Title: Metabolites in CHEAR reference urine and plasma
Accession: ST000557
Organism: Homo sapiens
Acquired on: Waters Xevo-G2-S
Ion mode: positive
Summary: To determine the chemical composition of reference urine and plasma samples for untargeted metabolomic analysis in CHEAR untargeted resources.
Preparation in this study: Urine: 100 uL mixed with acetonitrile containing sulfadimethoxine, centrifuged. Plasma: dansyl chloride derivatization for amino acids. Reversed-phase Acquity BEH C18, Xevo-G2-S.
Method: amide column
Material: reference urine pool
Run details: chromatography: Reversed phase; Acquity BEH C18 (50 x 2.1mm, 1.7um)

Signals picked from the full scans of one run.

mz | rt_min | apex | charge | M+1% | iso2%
138.054 | 3.35 | 1.4e3 | - | - | -
337.020 | 3.35 | 1.1e3 | - | - | -
393.207 | 3.35 | 9.0e2 | - | - | -
326.142 | 3.35 | 7.9e2 | - | - | -
252.070 | 3.35 | 7.0e2 | - | - | -
556.282 | 3.35 | 6.7e2 | - | - | -
332.082 | 3.35 | 6.0e2 | - | - | -
146.985 | 3.35 | 5.2e2 | - | - | -
301.077 | 3.35 | 3.7e2 | - | - | -
354.067 | 3.37 | 7.5e2 | - | - | -
566.893 | 3.37 | 5.4e2 | - | - | -
556.293 | 3.37 | 4.2e2 | - | - | -
640.418 | 3.37 | 3.4e2 | - | - | -
349.184 | 3.38 | 1.3e3 | - | - | -
166.081 | 3.38 | 1.2e3 | - | - | -
437.226 | 3.38 | 6.7e2 | - | - | -
711.066 | 3.38 | 4.7e2 | - | - | -
194.107 | 3.38 | 3.2e2 | - | - | -
94.068 | 3.40 | 4.4e2 | - | - | -
498.890 | 3.40 | 3.6e2 | - | - | -
212.102 | 3.44 | 1.5e3 | - | - | -
122.925 | 3.46 | 9.0e2 | - | - | -
133.076 | 3.47 | 1.6e3 | - | - | -
172.030 | 3.47 | 6.2e2 | - | - | -
152.020 | 3.49 | 1.0e3 | - | - | -
171.077 | 3.49 | 1.0e3 | - | - | -
320.077 | 3.54 | 1.3e3 | - | - | -
196.883 | 3.54 | 8.7e2 | - | - | -
242.931 | 3.54 | 6.5e2 | - | - | -
320.062 | 3.54 | 4.8e2 | - | - | -
150.077 | 3.56 | 1.4e3 | - | - | -
452.856 | 3.56 | 6.7e2 | - | - | -
248.894 | 3.58 | 1.0e3 | - | - | -
368.852 | 3.58 | 8.5e2 | - | - | -
458.821 | 3.58 | 7.7e2 | - | - | -
930.661 | 3.58 | 5.7e2 | - | - | -
488.877 | 3.58 | 4.0e2 | - | - | -
472.838 | 3.59 | 1.1e3 | - | - | -
562.805 | 3.59 | 9.6e2 | - | - | -
630.796 | 3.59 | 9.4e2 | - | - | -
